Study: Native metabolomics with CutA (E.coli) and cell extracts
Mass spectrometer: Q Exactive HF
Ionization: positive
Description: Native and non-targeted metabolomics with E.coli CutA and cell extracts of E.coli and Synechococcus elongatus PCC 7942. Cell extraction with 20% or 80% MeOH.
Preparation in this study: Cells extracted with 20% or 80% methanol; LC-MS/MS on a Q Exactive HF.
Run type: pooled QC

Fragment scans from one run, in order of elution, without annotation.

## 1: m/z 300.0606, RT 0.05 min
MZ	60.9024	226.9060	258.8833	269.9969	286.0281
Intensity	121	212	141	333	999

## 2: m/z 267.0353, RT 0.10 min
MZ	73.0474	84.9712	91.0578	164.9224	204.1496	227.0209	229.0013	252.9820	265.0190	267.0321
Intensity	562	80	999	77	68	144	338	176	115	148

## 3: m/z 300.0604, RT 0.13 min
MZ	91.0579	110.8850	224.8903	269.9980	284.0473	286.0285
Intensity	184	153	170	377	233	999

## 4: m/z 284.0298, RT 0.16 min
MZ	73.0473	91.0576	93.0547	205.9951	269.9738	269.9973
Intensity	378	396	260	175	618	999

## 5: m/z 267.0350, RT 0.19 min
MZ	73.0474	73.9364	91.0578	195.0480	211.2477	222.0149	225.0425	229.0008	252.9828	265.0205
Intensity	554	65	999	69	63	210	84	277	139	166

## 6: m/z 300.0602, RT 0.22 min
MZ	63.9764	91.0577	94.9982	226.2369	228.0433	269.9975	284.0495	286.0280
Intensity	148	316	176	158	194	333	300	999

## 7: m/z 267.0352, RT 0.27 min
MZ	73.0474	91.0579	102.0554	149.0116	175.0800	207.0190	222.0262	229.0008	252.9836	267.0329
Intensity	442	999	281	319	190	220	284	249	235	293

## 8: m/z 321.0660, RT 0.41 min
MZ	154.9819	172.9920	180.9967	199.0083	211.0079	229.0185	234.2588	240.9098	290.8698	291.3415
Intensity	253	78	105	460	237	999	52	56	54	50

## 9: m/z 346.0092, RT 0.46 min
MZ	70.0658	72.9379	99.0924	112.0997	174.0079	186.0456	217.0270	229.9974	243.0054	302.0195
Intensity	221	72	78	999	79	86	168	89	83	154

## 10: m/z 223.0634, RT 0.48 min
MZ	56.9654	73.0475	91.0576	100.9914	112.9914	131.0015	149.0120	167.0225	207.0323	223.0637
Intensity	190	68	131	53	50	312	999	246	48	150

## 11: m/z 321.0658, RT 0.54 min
MZ	142.9812	154.9814	172.9919	180.9975	199.0083	211.0075	229.0185	303.3014	303.3370	304.7556
Intensity	89	220	60	91	436	185	999	82	158	60

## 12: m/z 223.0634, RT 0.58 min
MZ	56.9655	73.0475	91.0580	112.9915	119.0018	131.0016	149.0123	167.0230	207.0357	223.0657
Intensity	183	59	196	74	56	239	999	237	50	243

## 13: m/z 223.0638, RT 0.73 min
MZ	56.9655	73.0474	91.0578	100.9917	119.0016	131.0016	149.0121	167.0227	172.0282	223.0659
Intensity	161	31	51	37	27	246	999	227	27	57

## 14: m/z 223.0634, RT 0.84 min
MZ	56.9655	91.0577	98.9756	100.9912	119.0017	131.0016	149.0121	167.0226	172.0280	223.0668
Intensity	207	43	30	50	29	287	999	253	32	41

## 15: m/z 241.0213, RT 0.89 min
MZ	118.9639	134.9589	150.9897	152.9692	166.9849	169.0006	178.9851	181.9729	208.9955	241.0218
Intensity	41	107	551	39	969	178	206	41	999	113

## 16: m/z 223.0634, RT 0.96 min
MZ	56.9655	91.0577	98.9756	100.9914	112.9910	131.0017	149.0121	167.0226	209.0117	223.0646
Intensity	165	34	33	41	34	275	999	250	39	79

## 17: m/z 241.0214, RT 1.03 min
MZ	93.9565	104.9173	134.9585	148.9751	150.9898	166.9850	168.9999	178.9852	208.9954	241.0213
Intensity	46	40	140	54	611	919	200	232	999	159

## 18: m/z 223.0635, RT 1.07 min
MZ	56.9655	91.0576	98.9757	100.9912	112.9911	119.0016	131.0015	149.0121	167.0224	207.0319
Intensity	143	48	20	41	36	34	289	999	204	32

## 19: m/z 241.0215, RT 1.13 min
MZ	118.9642	132.8983	134.9587	150.9902	152.9700	166.9849	169.0008	178.9851	208.9954	241.0219
Intensity	92	57	113	638	62	999	194	221	972	151

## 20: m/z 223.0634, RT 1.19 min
MZ	56.9654	73.0472	91.0577	100.9911	119.0019	131.0016	149.0121	167.0227	209.0115	223.0641
Intensity	168	28	38	47	35	255	999	216	40	78

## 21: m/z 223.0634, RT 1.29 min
MZ	56.9655	73.0471	91.0580	100.9911	112.9911	131.0017	149.0121	167.0227	172.0280	223.0639
Intensity	185	35	68	43	44	269	999	246	30	96

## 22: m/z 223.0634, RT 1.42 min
MZ	56.9654	73.0473	91.0579	100.9912	131.0016	149.0122	167.0229	207.0337	209.0116	223.0639
Intensity	163	36	59	42	290	999	219	37	47	100

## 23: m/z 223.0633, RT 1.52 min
MZ	56.9655	91.0578	100.9913	119.0014	131.0016	149.0121	167.0228	172.0275	209.0118	223.0645
Intensity	181	64	52	43	300	999	252	45	54	88

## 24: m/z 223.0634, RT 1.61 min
MZ	56.9655	91.0577	100.9914	112.9912	119.0016	131.0017	149.0121	167.0226	209.0118	223.0637
Intensity	145	50	47	36	33	294	999	240	40	106

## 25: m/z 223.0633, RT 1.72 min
MZ	56.9654	91.0577	100.9912	131.0016	149.0121	167.0225	172.0277	207.0330	209.0125	223.0635
Intensity	174	52	54	287	999	243	35	45	41	110

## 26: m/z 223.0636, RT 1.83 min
MZ	56.9654	91.0577	100.9914	112.9911	131.0015	149.0121	167.0227	207.0333	209.0118	223.0642
Intensity	189	54	58	43	257	999	236	42	42	96

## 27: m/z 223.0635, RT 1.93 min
MZ	56.9655	91.0576	100.9911	112.9910	131.0015	149.0121	167.0228	207.0327	209.0114	223.0639
Intensity	165	60	45	37	272	999	258	53	51	100

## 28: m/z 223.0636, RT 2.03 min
MZ	56.9655	91.0578	100.9910	119.0015	131.0018	149.0121	167.0227	207.0337	209.0120	223.0641
Intensity	173	58	58	47	290	999	246	41	52	96

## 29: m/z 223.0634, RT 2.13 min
MZ	56.9655	91.0577	100.9912	131.0016	149.0122	167.0228	186.0897	207.0334	209.0114	223.0620
Intensity	172	69	50	300	999	235	52	37	42	140

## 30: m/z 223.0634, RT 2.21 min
MZ	56.9655	91.0578	100.9914	131.0016	149.0121	167.0226	186.0895	207.0332	209.0119	223.0628
Intensity	175	49	48	288	999	258	54	53	61	116

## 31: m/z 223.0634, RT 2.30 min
MZ	56.9655	91.0577	100.9912	119.0020	131.0016	149.0121	167.0228	207.0337	209.0121	223.0637
Intensity	163	59	45	32	266	999	236	35	50	113

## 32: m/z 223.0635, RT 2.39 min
MZ	56.9655	73.0473	91.0579	100.9911	119.0018	131.0016	149.0121	167.0226	209.0114	223.0633
Intensity	165	33	59	53	33	266	999	239	51	123

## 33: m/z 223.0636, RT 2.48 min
MZ	56.9655	73.0473	91.0581	100.9912	131.0016	149.0121	167.0227	172.0281	207.0318	209.0119
Intensity	173	45	89	35	310	999	247	34	70	67

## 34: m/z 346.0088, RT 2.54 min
MZ	70.0658	99.0921	112.0997	116.9511	130.9666	186.0453	212.0236	217.0266	272.0996	302.0183
Intensity	191	82	999	92	76	80	107	155	113	218

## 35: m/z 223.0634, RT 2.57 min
MZ	56.9655	73.0473	91.0579	100.9911	131.0016	149.0121	167.0227	207.0334	209.0118	223.0673
Intensity	156	47	93	46	275	999	220	60	60	160

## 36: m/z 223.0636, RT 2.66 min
MZ	56.9655	91.0577	119.0016	131.0016	149.0122	167.0228	172.0279	207.0333	209.0114	223.0674
Intensity	144	70	39	280	999	227	40	40	53	149

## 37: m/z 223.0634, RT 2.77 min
MZ	56.9655	91.0576	100.9911	119.0014	131.0017	149.0121	167.0228	207.0336	209.0124	223.0633
Intensity	184	74	48	40	322	999	259	41	41	155

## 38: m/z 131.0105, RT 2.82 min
MZ	56.9654	57.0341	74.9760	75.0266	77.0423	93.0370	98.9758	116.9862	119.0020	119.0525
Intensity	999	31	73	141	68	354	86	70	38	302

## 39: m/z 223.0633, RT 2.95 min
MZ	56.9655	91.0576	100.9910	131.0016	149.0121	167.0228	172.0281	207.0333	209.0112	223.0642
Intensity	181	66	49	299	999	229	34	46	47	102

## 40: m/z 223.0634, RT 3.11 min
MZ	56.9654	91.0577	100.9912	119.0013	131.0016	149.0121	167.0226	207.0333	209.0119	223.0636
Intensity	164	58	42	32	266	999	212	38	43	115

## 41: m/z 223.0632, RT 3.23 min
MZ	56.9655	91.0579	100.9915	112.9914	119.0019	131.0016	149.0121	167.0226	209.0123	223.0638
Intensity	182	46	42	35	40	250	999	244	36	96

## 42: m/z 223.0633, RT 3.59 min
MZ	56.9655	91.0575	98.9754	100.9910	112.9911	131.0017	149.0121	167.0226	209.0117	223.0638
Intensity	171	39	34	45	37	278	999	231	39	91

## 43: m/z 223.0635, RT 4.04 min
MZ	56.9654	91.0579	100.9913	112.9910	131.0017	149.0121	167.0225	172.0284	209.0112	223.0655
Intensity	185	63	52	39	291	999	267	37	45	75

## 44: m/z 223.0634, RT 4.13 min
MZ	56.9655	91.0578	100.9914	112.9910	131.0016	149.0122	167.0228	172.0283	209.0122	223.0661
Intensity	183	60	66	38	266	999	256	31	34	55

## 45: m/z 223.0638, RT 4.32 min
MZ	56.9655	91.0576	100.9913	112.9911	131.0016	149.0121	167.0225	172.0280	209.0117	223.0646
Intensity	182	36	55	36	286	999	211	39	33	61

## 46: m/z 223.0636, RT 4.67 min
MZ	56.9654	91.0578	100.9912	112.9913	131.0016	149.0121	167.0225	207.0332	209.0113	223.0658
Intensity	180	42	49	35	306	999	270	35	33	66

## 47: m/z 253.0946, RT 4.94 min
MZ	109.9262	161.0293	197.1167	228.0902	246.1017	253.0946
Intensity	67	166	118	345	64	999

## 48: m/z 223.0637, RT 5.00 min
MZ	56.9654	74.9758	91.0577	100.9912	112.9911	119.0014	131.0017	149.0121	167.0226	223.0649
Intensity	182	31	43	47	45	42	308	999	220	67

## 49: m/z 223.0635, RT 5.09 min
MZ	56.9655	91.0578	98.9754	100.9912	112.9910	131.0016	149.0121	167.0228	172.0280	223.0656
Intensity	181	37	34	40	42	260	999	245	39	61

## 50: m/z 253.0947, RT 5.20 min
MZ	57.0706	74.0971	100.9691	113.1388	160.0446	161.0291	180.1017	197.1157	228.0902	253.0947
Intensity	79	429	69	55	62	111	521	87	261	999

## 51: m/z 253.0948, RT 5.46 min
MZ	71.9478	77.9661	97.1137	141.0552	161.0296	180.2223	197.1173	228.0897	246.1004	253.0948
Intensity	54	64	69	81	125	59	107	284	108	999

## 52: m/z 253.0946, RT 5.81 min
MZ	161.0295	222.2546	222.2755	228.0906	233.0161	246.1009	253.0948
Intensity	123	98	107	335	66	90	999

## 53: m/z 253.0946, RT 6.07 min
MZ	64.0355	92.0585	161.0291	202.9562	223.2565	225.7770	228.0905	246.1001	253.0945
Intensity	48	62	95	70	55	55	334	105	999

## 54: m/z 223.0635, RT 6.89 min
MZ	56.9655	98.9758	100.9915	112.9912	119.0018	131.0016	149.0121	167.0228	172.0282	209.0119
Intensity	190	31	61	49	25	272	999	251	32	24

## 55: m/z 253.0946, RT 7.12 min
MZ	93.9324	112.0751	138.1611	151.1545	154.0712	197.1176	224.0025	228.0905	246.1030	253.0950
Intensity	85	58	60	55	56	98	88	292	126	999

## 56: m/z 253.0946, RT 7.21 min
MZ	59.9908	161.0311	197.1178	224.0039	228.0906	246.1025	253.0948
Intensity	55	66	59	145	357	117	999

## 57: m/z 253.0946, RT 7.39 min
MZ	197.1169	222.2392	228.0906	253.0946
Intensity	61	130	283	999

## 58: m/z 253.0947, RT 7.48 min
MZ	161.0290	222.2386	228.0909	253.0951
Intensity	68	171	302	999

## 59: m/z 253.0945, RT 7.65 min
MZ	86.9505	112.9056	141.0542	152.8138	161.0289	175.9111	192.0236	228.0901	246.1013	253.0944
Intensity	48	48	55	49	78	48	46	282	82	999

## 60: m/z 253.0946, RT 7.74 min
MZ	57.0706	161.0298	186.9909	197.1172	219.7582	228.0899	246.1022	253.0951
Intensity	57	61	52	64	59	300	88	999

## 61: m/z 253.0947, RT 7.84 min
MZ	57.0712	57.9922	61.8993	228.0907	253.0949
Intensity	55	56	49	343	999

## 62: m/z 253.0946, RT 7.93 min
MZ	75.9047	96.0904	161.0289	179.1053	186.8372	197.1167	203.8489	228.0906	246.1006	253.0948
Intensity	57	55	74	61	61	84	62	252	86	999

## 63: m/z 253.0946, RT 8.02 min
MZ	65.9944	67.8824	141.0548	197.1159	228.0894	228.8223	246.1015	253.0942
Intensity	55	57	60	75	342	62	75	999

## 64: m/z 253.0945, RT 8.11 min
MZ	94.8909	103.9128	125.0884	161.0303	197.1168	223.9819	224.0027	228.0900	246.1008	253.0949
Intensity	60	55	57	68	60	74	58	352	77	999

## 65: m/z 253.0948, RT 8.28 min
MZ	68.9383	85.9475	132.9096	161.0293	182.8955	222.2298	228.0903	246.1011	253.0947
Intensity	46	49	51	82	47	151	246	64	999

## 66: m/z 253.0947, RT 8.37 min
MZ	139.0917	161.0295	210.0806	222.2279	228.0901	231.0470	246.1026	253.0948
Intensity	53	115	63	111	315	45	82	999

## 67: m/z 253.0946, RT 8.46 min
MZ	114.1074	197.1172	222.2122	222.2354	228.0899	253.0949
Intensity	60	74	93	133	256	999

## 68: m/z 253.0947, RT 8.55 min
MZ	70.9865	102.0858	104.9854	161.0302	206.1246	222.2133	222.2350	228.0906	246.1026	253.0948
Intensity	63	55	55	95	57	119	86	338	76	999

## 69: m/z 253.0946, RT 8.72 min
MZ	130.1608	141.0549	161.0305	197.1148	222.2143	228.0900	246.1006	253.0947
Intensity	56	60	63	61	162	399	67	999

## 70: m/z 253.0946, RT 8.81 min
MZ	141.0546	161.0302	197.1177	228.0913	253.0948
Intensity	62	66	87	325	999

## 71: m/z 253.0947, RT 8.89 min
MZ	60.9990	222.2258	228.0905	253.0950
Intensity	54	96	255	999

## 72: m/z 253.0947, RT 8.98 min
MZ	85.4829	161.0286	203.3381	205.2916	225.2930	228.0914	253.0946
Intensity	53	128	59	58	63	431	999

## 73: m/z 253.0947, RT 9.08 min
MZ	161.0294	197.1190	228.0901	246.1015	253.0949
Intensity	59	64	301	95	999

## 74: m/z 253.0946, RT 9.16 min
MZ	71.8862	82.9682	85.0487	161.0296	197.1181	202.2560	228.0902	246.0996	253.0944
Intensity	46	49	51	60	59	54	316	77	999

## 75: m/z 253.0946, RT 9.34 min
MZ	52.9012	128.0255	158.1196	161.0299	197.1185	210.0792	222.2238	228.0902	246.1013	253.0948
Intensity	47	62	52	88	54	60	129	365	67	999

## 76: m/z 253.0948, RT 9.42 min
MZ	127.0213	161.0299	218.1740	228.0899	246.0997	253.0946
Intensity	53	74	58	305	89	999

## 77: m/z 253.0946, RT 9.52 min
MZ	127.9300	138.1563	162.8960	228.0914	253.0950
Intensity	56	62	70	308	999

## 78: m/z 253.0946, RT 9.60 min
MZ	66.8869	68.9536	133.8349	150.8254	161.0298	226.7720	228.0900	253.0947
Intensity	53	52	56	54	60	68	267	999

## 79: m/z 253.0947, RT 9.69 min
MZ	64.9155	128.1489	141.0549	161.0287	197.1182	228.0903	253.0949
Intensity	55	53	57	101	65	315	999

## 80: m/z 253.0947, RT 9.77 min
MZ	80.1065	111.8882	177.8278	183.8843	222.2172	228.0909	253.0950
Intensity	63	64	54	53	199	295	999

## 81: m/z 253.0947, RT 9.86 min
MZ	126.0815	141.0540	161.0288	228.0902	246.1012	253.0947
Intensity	49	49	102	225	86	999

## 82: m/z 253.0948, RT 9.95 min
MZ	69.0128	119.9042	228.0905	246.1008	250.9840	253.0947
Intensity	59	67	316	133	68	999

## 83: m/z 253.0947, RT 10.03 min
MZ	161.0283	210.0815	222.1924	222.2158	228.0907	253.0947
Intensity	71	76	72	98	360	999

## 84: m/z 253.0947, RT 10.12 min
MZ	98.9846	205.1557	228.0912	233.8517	234.0228	246.1008	253.0949
Intensity	82	46	323	54	50	96	999

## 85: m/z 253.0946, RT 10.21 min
MZ	59.0582	98.9844	197.1182	222.2153	228.0904	253.0949
Intensity	49	74	64	92	310	999

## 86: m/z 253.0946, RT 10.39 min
MZ	57.0705	134.8236	228.0909	253.0949
Intensity	56	61	264	999

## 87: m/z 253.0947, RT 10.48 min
MZ	140.1152	161.0293	197.1168	228.0903	246.0999	253.0945
Intensity	47	67	77	266	100	999

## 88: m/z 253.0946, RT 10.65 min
MZ	65.9120	161.0295	228.0904	246.1011	253.0942
Intensity	56	57	262	91	999

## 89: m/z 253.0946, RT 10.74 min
MZ	57.0705	69.0800	141.0543	161.0289	179.1058	197.1173	222.2061	228.0906	246.1004	253.0948
Intensity	103	50	189	96	96	268	134	251	66	999

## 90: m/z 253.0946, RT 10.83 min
MZ	222.2062	228.0899	240.8002	246.1000	253.0949
Intensity	123	199	48	52	999

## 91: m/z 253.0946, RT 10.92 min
MZ	57.0706	118.1186	185.9221	190.1184	197.1180	211.0655	226.0398	228.0906	253.0945
Intensity	122	55	48	48	57	46	46	241	999

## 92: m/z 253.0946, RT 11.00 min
MZ	65.0728	73.9748	139.0826	222.1886	228.0903	241.8352	253.0950
Intensity	50	43	50	103	217	50	999

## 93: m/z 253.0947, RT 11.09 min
MZ	70.0232	72.0253	95.0855	112.0947	228.0909	253.0948
Intensity	53	71	59	60	157	999

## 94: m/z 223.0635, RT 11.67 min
MZ	50.9116	91.0580	131.0015	149.0120	167.0239	207.0339	209.0125	223.0626
Intensity	103	152	217	999	141	150	161	438

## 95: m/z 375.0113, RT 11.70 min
MZ	202.8201	291.0504	293.0274	303.3341
Intensity	53	999	57	74

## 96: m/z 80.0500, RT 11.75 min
MZ	53.0028	53.9981	54.0071	80.0500
Intensity	471	67	55	999

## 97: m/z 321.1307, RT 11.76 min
MZ	51.0560	72.9174	112.8961	114.8932	217.8199	303.3235	317.0773	321.1307
Intensity	24	25	291	126	25	30	29	999

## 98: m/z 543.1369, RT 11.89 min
MZ	112.8960	114.8933	211.8162	219.2750	291.0508	291.0887	303.9067	392.9676
Intensity	114	66	41	201	999	44	34	89

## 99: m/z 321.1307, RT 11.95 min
MZ	53.9131	95.1082	112.8960	114.8933	321.1309
Intensity	18	21	478	187	999

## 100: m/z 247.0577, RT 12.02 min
MZ	112.8958	114.8931	124.0871	148.0865	206.1388	240.9770
Intensity	256	158	999	58	26	27

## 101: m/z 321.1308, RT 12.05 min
MZ	64.9609	112.8960	114.8932	221.1354	221.1576	243.0597	247.2983	321.1308
Intensity	16	427	188	33	48	18	19	999

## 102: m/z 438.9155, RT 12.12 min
MZ	112.8960	291.0507	303.3199
Intensity	999	336	23

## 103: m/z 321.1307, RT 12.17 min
MZ	112.8959	114.8933	197.7849	205.9310	303.3469	321.1308
Intensity	477	211	19	18	27	999

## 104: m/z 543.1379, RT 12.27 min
MZ	57.0040	112.8958	114.8933	122.8749	139.1018	291.0506	392.9655	441.0377
Intensity	22	101	41	29	27	999	71	28

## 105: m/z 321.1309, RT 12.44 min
MZ	112.8960	114.8932	137.1809	297.9763	321.1307
Intensity	410	181	15	13	999

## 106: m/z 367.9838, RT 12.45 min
MZ	112.8956	114.8933	219.0798	219.1061	236.0232	267.9276	270.0024	303.3045
Intensity	190	999	205	132	51	53	59	57

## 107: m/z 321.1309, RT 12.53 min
MZ	77.9897	111.1190	112.8959	114.8934	126.1303	175.1450	214.2180	229.2643	321.1308
Intensity	14	17	378	158	15	15	16	18	999

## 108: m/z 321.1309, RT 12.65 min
MZ	112.8959	114.8935	177.0513	321.1307
Intensity	512	183	19	999

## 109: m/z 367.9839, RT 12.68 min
MZ	112.8959	114.8934	136.8695	152.9192	292.0511
Intensity	246	999	54	60	122

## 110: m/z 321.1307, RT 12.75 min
MZ	112.8959	114.8932	229.2612	310.8837	321.1308
Intensity	474	176	17	16	999

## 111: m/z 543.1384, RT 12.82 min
MZ	92.9687	112.8958	114.8928	188.9193	218.8027	218.8289	291.0508	299.7916	303.3110	308.9551
Intensity	33	101	51	32	115	77	999	31	31	30

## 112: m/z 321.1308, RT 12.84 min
MZ	59.9615	109.0002	112.8959	114.8934	303.3375	321.1309
Intensity	17	15	384	160	17	999

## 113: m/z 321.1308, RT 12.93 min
MZ	103.9302	104.9272	112.8959	114.8932	295.7303	303.3333	321.1307
Intensity	19	19	483	186	17	23	999

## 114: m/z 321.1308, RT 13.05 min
MZ	94.0038	112.8960	114.8934	156.9979	321.1306
Intensity	16	487	186	16	999

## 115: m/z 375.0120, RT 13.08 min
MZ	51.9937	122.9246	130.0537	220.1532	247.2713	291.0505	303.3086
Intensity	26	110	27	139	31	999	37

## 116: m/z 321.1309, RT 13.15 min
MZ	110.1327	111.9721	112.8960	114.8935	203.1541	303.3393	321.1310
Intensity	15	14	450	162	15	18	999

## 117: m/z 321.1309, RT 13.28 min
MZ	79.0661	112.8959	114.8933	158.9118	321.1306
Intensity	15	434	184	15	999

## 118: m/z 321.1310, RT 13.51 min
MZ	61.0023	112.8960	114.8935	303.3304	321.1307
Intensity	15	409	175	21	999
